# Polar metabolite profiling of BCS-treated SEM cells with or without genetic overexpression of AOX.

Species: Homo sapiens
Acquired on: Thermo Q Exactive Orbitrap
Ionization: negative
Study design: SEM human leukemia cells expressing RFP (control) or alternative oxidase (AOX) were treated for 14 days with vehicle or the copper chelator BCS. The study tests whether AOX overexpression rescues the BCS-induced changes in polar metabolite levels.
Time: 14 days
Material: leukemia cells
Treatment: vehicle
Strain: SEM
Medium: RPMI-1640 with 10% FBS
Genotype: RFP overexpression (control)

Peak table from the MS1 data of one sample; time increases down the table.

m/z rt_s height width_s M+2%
175.032 795 6.3e4 23 -
215.997 799 9.4e4 19 -
337.041 800 6.3e4 11 -
129.019 802 7.6e5 37 -
136.965 802 8.4e4 17 -
112.988 803 2.4e5 11 -
127.004 806 4.7e5 43 -
232.925 808 5.9e4 34 -
198.954 811 7.7e4 270 -
231.948 812 1.3e5 16 -
112.988 814 1.9e5 6 -
153.112 816 1.3e5 19 -
345.058 817 1.6e5 11 -
129.019 819 7.7e5 177 -
121.029 819 7.2e5 12 -
110.025 819 3.7e5 169 -
445.941 820 1.5e5 10 -
444.943 820 1.4e5 9 -
663.116 820 2.5e5 9 -
447.942 820 2.3e5 9 -
685.100 820 1.1e5 9 -
146.046 820 7.9e4 15 -
342.045 821 7.9e5 12 -
240.051 821 7.8e5 9 -
502.013 821 1.2e5 9 9
441.943 821 1.2e5 10 -
358.018 821 9.7e4 11 -
284.041 821 6.5e4 9 -
216.051 822 2.3e5 11 -
159.528 822 2.0e5 11 -
364.027 822 1.9e5 12 -
424.036 822 1.8e5 9 -
172.062 822 7.4e4 9 -
443.941 822 7.2e4 10 -
664.120 822 6.7e4 7 -
343.048 823 1.0e5 12 -
449.944 823 9.1e4 9 -
446.943 823 8.7e4 11 -
386.009 823 5.9e4 15 -
358.009 823 5.7e4 11 -
289.020 825 8.9e4 11 -
356.976 825 7.4e4 17 -
112.988 830 2.0e5 5 -
93.019 837 7.6e4 202 -
174.108 843 1.4e5 20 -
131.083 845 4.4e5 11 -
195.086 845 2.6e5 22 -
112.988 845 2.2e5 11 -
347.026 845 1.9e5 17 -
369.198 845 1.1e5 14 -
232.925 845 1.0e5 67 -
235.079 845 7.1e4 23 -
229.976 846 8.5e4 83 -
154.947 847 1.7e5 226 -
178.060 847 8.8e4 23 -
182.109 847 5.8e4 18 -
379.207 848 1.0e5 13 -
183.113 848 1.2e6 20 -
80.965 848 3.8e5 12 -
138.093 848 1.9e5 18 -
205.095 851 1.3e5 22 -
194.906 862 5.7e5 39 -
80.965 862 4.0e5 20 -
105.019 862 3.8e5 305 -
112.988 862 2.4e5 20 -
442.932 862 6.2e4 14 -
116.928 865 3.9e5 37 -
272.883 865 1.7e5 27 -
195.906 867 7.8e4 37 -
279.233 867 7.4e4 3 -
254.982 871 4.1e5 14 -
80.965 874 3.9e5 9 -
258.921 874 1.1e5 248 -
115.076 878 7.8e5 324 -
93.001 878 9.9e4 321 -
117.019 882 5.0e5 37 -
80.965 887 3.7e5 9 -
112.988 888 2.0e5 6 -
80.965 893 3.7e5 8 -
281.248 899 3.9e5 3 -
80.965 899 3.8e5 6 -
279.233 899 1.9e5 3 -
166.054 901 1.9e5 404 -
254.982 902 1.2e5 11 -
238.892 910 1.2e5 14 -
412.955 915 6.4e5 17 -
168.984 915 6.7e4 20 -
378.988 916 8.7e4 14 -
167.976 916 5.7e4 16 -
117.019 918 4.7e5 5 -
432.942 919 8.1e4 17 -
80.965 919 3.9e5 11 -
213.982 919 2.8e5 23 -
118.041 919 9.4e4 315 -
426.955 919 6.2e4 3 -
135.945 924 1.3e5 281 -
444.947 927 1.1e5 20 -
117.019 929 5.3e5 20 -
112.988 932 2.0e5 20 -
335.008 932 5.8e4 19 -
141.002 937 9.6e4 17 -
80.965 938 3.8e5 39 -
214.000 938 9.1e4 219 -
351.003 943 7.4e4 14 30
271.987 946 9.1e4 12 -
117.019 951 5.1e5 25 -
406.903 951 1.1e5 144 -
363.977 963 1.1e5 17 -
93.019 963 6.1e4 17 -
172.958 971 5.0e5 227 -
121.029 972 7.5e5 285 -
80.965 972 3.9e5 14 -
112.988 972 1.8e5 25 -
93.019 977 6.9e4 69 -
328.925 979 1.6e5 169 -
80.965 980 3.6e5 6 -
80.965 986 3.8e5 16 -
112.988 986 1.6e5 11 -
135.030 1000 6.5e5 142 -
117.019 1000 5.3e5 62 -
112.988 1000 1.7e5 11 -
250.948 1004 1.2e5 141 -
156.943 1004 8.0e4 210 -
314.886 1015 7.5e4 104 -
99.009 1016 4.0e5 75 -
112.988 1016 2.8e5 16 -
80.965 1018 3.8e5 25 -
281.249 1021 1.9e5 7 -
279.233 1021 8.1e4 3 -
112.988 1022 1.3e5 6 -
129.019 1033 5.0e5 33 -
80.965 1033 3.8e5 19 -
335.017 1033 1.1e5 108 -
180.958 1035 5.8e4 196 -
172.970 1038 8.8e4 139 -
154.960 1039 6.6e4 125 -
93.019 1043 6.1e4 12 -
80.965 1046 4.1e5 43 -
254.919 1046 7.1e4 83 -
394.965 1047 9.3e5 29 -
396.961 1050 7.3e4 31 -
94.993 1050 2.2e5 115 -
204.913 1050 6.8e4 73 -
244.906 1054 8.3e4 31 -
109.041 1057 6.2e4 317 -
117.019 1058 5.0e5 163 -
127.003 1058 1.1e5 8 -
93.019 1058 6.4e4 17 -
129.019 1061 4.8e5 25 -
113.036 1061 6.0e4 317 -
166.040 1063 1.0e5 327 -
155.000 1063 9.5e4 51 -
117.056 1063 6.3e4 315 -
260.952 1064 1.0e5 3 -
438.929 1064 8.7e4 9 -
227.966 1064 7.3e4 5 -
262.907 1064 6.0e4 9 -
140.934 1066 1.9e5 19 -
124.001 1066 1.9e5 12 -
144.111 1066 8.8e4 319 -
228.837 1066 7.4e4 6 -
294.920 1067 1.8e5 6 -
230.947 1067 1.1e5 15 -
344.878 1067 7.7e4 4 -
282.940 1067 5.9e4 4 -
246.898 1068 6.0e5 26 -
286.890 1069 6.3e5 23 -
392.855 1069 4.2e5 23 -
182.923 1069 2.1e5 22 -
226.018 1069 1.5e5 3 -
600.817 1069 1.2e5 10 -
460.824 1069 1.2e5 16 -
218.968 1069 8.3e4 7 -
295.038 1069 7.7e4 7 -
190.955 1070 9.8e5 32 -
363.886 1070 1.7e5 19 -
103.413 1070 1.6e5 7 -
699.776 1070 1.6e5 3 -
220.919 1070 1.3e5 14 -
92.022 1070 1.1e5 6 -
114.020 1070 1.1e5 324 -
564.792 1070 1.0e5 10 -
348.911 1070 1.0e5 5 -
82.087 1070 9.6e4 7 -
392.938 1070 9.5e4 7 -
335.398 1070 7.5e4 7 -
335.059 1070 7.0e4 7 -
256.927 1072 1.1e6 32 -
99.009 1072 3.4e5 60 -
244.963 1072 3.1e5 9 -
182.989 1072 2.7e5 35 -
248.895 1072 2.3e5 22 -
567.831 1072 2.3e5 19 -
458.827 1072 2.2e5 15 -
288.887 1072 1.9e5 23 -
454.351 1072 1.8e5 18 -
228.916 1072 1.6e5 6 -
85.752 1072 1.0e5 10 -
590.814 1072 1.0e5 6 -
101.989 1072 9.9e4 10 -
87.973 1072 9.8e4 6 -
93.860 1072 7.1e4 9 -
284.958 1073 1.2e5 29 -
311.939 1073 1.1e5 11 -
375.869 1073 6.3e4 3 -
352.862 1073 5.4e5 20 -
654.792 1073 2.1e5 15 -
979.346 1073 1.8e5 12 -
138.999 1073 1.7e5 19 -
70.312 1073 1.5e5 12 -
951.193 1073 1.2e5 7 -
115.003 1073 1.0e5 15 -
253.927 1073 1.0e5 10 -
334.736 1073 9.3e4 8 -
162.972 1073 8.7e4 6 -
374.889 1073 6.1e4 4 -
362.891 1074 9.3e5 25 -
522.863 1074 7.3e5 22 -
228.908 1074 1.6e5 25 -
228.951 1074 1.1e5 29 -
417.902 1074 1.1e5 19 -
449.861 1074 1.1e5 22 -
641.778 1074 1.1e5 13 -
547.827 1074 6.8e5 20 -
588.836 1074 4.9e5 20 -
309.951 1074 3.8e5 28 -
878.715 1074 3.3e5 18 -
779.763 1074 3.0e5 22 -
103.413 1074 2.4e5 7 -
162.905 1074 1.8e5 13 -
242.947 1074 1.6e5 19 -
984.680 1074 1.5e5 9 -
694.804 1074 1.5e5 16 -
188.871 1074 1.3e5 7 -
122.931 1074 1.3e5 10 -
294.767 1074 1.3e5 4 -
687.282 1074 1.1e5 6 -
266.928 1074 1.1e5 3 -
483.874 1074 9.8e4 23 -
489.853 1074 8.2e4 9 -
99.748 1074 7.5e4 6 -
507.835 1076 9.5e5 25 -
526.828 1076 7.4e5 22 -
683.443 1076 6.0e5 16 -
560.317 1076 5.4e5 20 -
666.783 1076 5.1e5 18 -
400.923 1076 2.1e5 13 -
294.938 1076 1.9e5 28 -
334.938 1076 1.9e5 28 -
294.869 1076 1.9e5 29 -
334.854 1076 1.6e5 28 -
228.955 1076 1.6e5 29 -
334.929 1076 1.6e5 25 -
354.860 1076 1.5e5 18 -
294.931 1076 1.5e5 26 -
294.876 1076 1.4e5 27 -
228.913 1076 1.4e5 28 -
403.878 1076 1.1e5 25 -
667.285 1076 1.0e5 10 -
478.857 1076 8.9e4 13 -
272.921 1076 9.6e5 9 -
931.697 1076 7.5e5 19 -
719.266 1076 7.0e5 20 -
633.297 1076 6.8e5 19 -
772.249 1076 6.0e5 22 -
613.301 1076 5.9e5 20 -
269.958 1076 5.5e5 28 -
673.799 1076 4.1e5 6 -
803.073 1076 3.2e5 15 -
873.716 1076 3.0e5 9 -
706.784 1076 2.8e5 19 -
620.815 1076 2.6e5 17 -
165.973 1076 2.1e5 15 -
84.991 1076 2.0e5 23 -
909.037 1076 1.8e5 7 -
646.791 1076 1.8e5 16 -
76.200 1076 1.7e5 10 -
971.692 1076 1.7e5 13 -
70.313 1076 1.6e5 9 -
527.330 1076 1.5e5 10 -
388.887 1076 1.5e5 4 -
375.922 1076 1.3e5 20 -
79.864 1076 1.2e5 23 -
697.108 1076 1.1e5 13 -
298.047 1076 9.1e4 9 -
412.886 1076 8.0e4 14 -
509.841 1076 7.1e4 4 -
648.120 1077 9.6e4 13 -
456.895 1077 6.2e4 7 -
950.692 1077 1.2e6 18 -
864.723 1077 1.1e6 19 -
802.741 1077 9.4e5 20 -
860.052 1077 9.1e5 16 -
767.418 1077 8.4e5 18 -
970.688 1077 8.4e5 20 -
739.261 1077 7.9e5 16 -
754.087 1077 7.4e5 13 -
792.245 1077 7.1e5 18 -
180.926 1077 6.5e5 28 -
666.282 1077 6.5e5 19 -
873.383 1077 6.2e5 19 -
171.960 1077 5.9e5 28 -
91.639 1077 5.3e5 22 -
653.797 1077 5.3e5 20 -
508.836 1077 4.4e5 25 -
150.962 1077 4.1e5 34 -
898.210 1077 4.1e5 19 -
772.751 1077 4.0e5 22 -
789.743 1077 3.7e5 10 -
548.828 1077 3.6e5 21 -
343.897 1077 3.6e5 22 -
825.062 1077 3.6e5 10 -
295.405 1077 3.5e5 13 -
203.986 1077 3.5e5 29 -
79.865 1077 3.4e5 20 -
931.195 1077 3.3e5 12 -
918.712 1077 2.6e5 9 -
156.955 1077 2.6e5 22 -
176.976 1077 2.4e5 26 -
122.972 1077 2.3e5 25 -
720.769 1077 2.3e5 20 -
984.178 1077 2.2e5 10 -
73.978 1077 2.0e5 6 -
82.087 1077 1.9e5 9 -
91.638 1077 1.9e5 22 -
168.962 1077 1.8e5 29 -
719.098 1077 1.8e5 15 -
628.830 1077 1.7e5 19 -
498.818 1077 1.7e5 15 -
237.932 1077 1.7e5 16 -
315.402 1077 1.6e5 5 -
85.752 1077 1.5e5 9 -
87.974 1077 1.4e5 7 -
402.372 1077 1.2e5 10 -
93.861 1077 1.1e5 9 -
293.919 1077 1.1e5 22 -
73.727 1077 1.1e5 28 -
93.019 1077 1.1e5 7 -
416.842 1077 7.2e4 4 -
686.281 1079 6.2e5 17 -
480.852 1079 5.8e5 22 -
580.313 1079 2.1e5 18 -
692.785 1079 2.0e5 16 -
683.778 1079 1.5e5 18 -
282.941 1079 8.8e4 15 -
296.920 1079 1.0e6 25 -
336.900 1079 9.8e5 28 -
189.943 1079 9.7e5 32 -
719.767 1079 8.3e5 22 -
838.062 1079 8.2e5 19 -
163.963 1079 7.9e5 31 -
983.677 1079 7.4e5 19 -
484.850 1079 5.9e5 23 -
825.231 1079 5.5e5 19 -
826.734 1079 5.4e5 22 -
845.229 1079 4.9e5 20 -
878.214 1079 4.2e5 19 -
408.884 1079 3.9e5 13 -
792.746 1079 3.8e5 19 -
726.779 1079 3.0e5 22 -
898.710 1079 2.6e5 18 -
865.729 1079 2.5e5 20 -
832.744 1079 2.1e5 7 -
185.976 1079 1.9e5 19 -
909.714 1079 1.8e5 10 -
246.942 1079 1.8e5 24 -
394.852 1079 1.7e5 14 -
205.974 1079 1.6e5 31 -
454.851 1079 1.4e5 10 -
100.219 1079 1.2e5 23 -
789.408 1080 7.3e5 18 -
164.964 1080 6.2e5 32 -
402.884 1080 6.2e5 29 -
468.855 1080 5.2e5 24 -
944.027 1080 4.0e5 13 -
294.886 1080 3.8e5 28 -
334.875 1080 3.2e5 28 -
124.972 1080 3.2e5 32 -
860.386 1080 2.8e5 15 -
696.774 1080 2.5e5 19 -
931.028 1080 1.8e5 6 -
574.821 1080 1.8e5 23 -
100.001 1080 1.6e5 16 -
838.731 1080 1.6e5 7 -
719.432 1080 1.4e5 9 -
372.894 1080 1.3e5 27 -
188.871 1080 1.2e5 18 -
83.726 1080 1.1e5 23 -
335.057 1080 1.1e5 18 -
200.957 1080 9.7e4 6 -
115.003 1080 9.5e4 13 -
439.863 1080 7.5e4 6 -
614.304 1080 5.7e4 4 -
440.911 1081 1.1e5 10 -
402.873 1082 1.0e6 24 -
82.975 1082 9.7e5 29 -
845.730 1082 3.4e5 22 -
124.001 1082 2.9e5 19 -
966.017 1082 2.9e5 9 -
167.961 1082 2.7e5 31 -
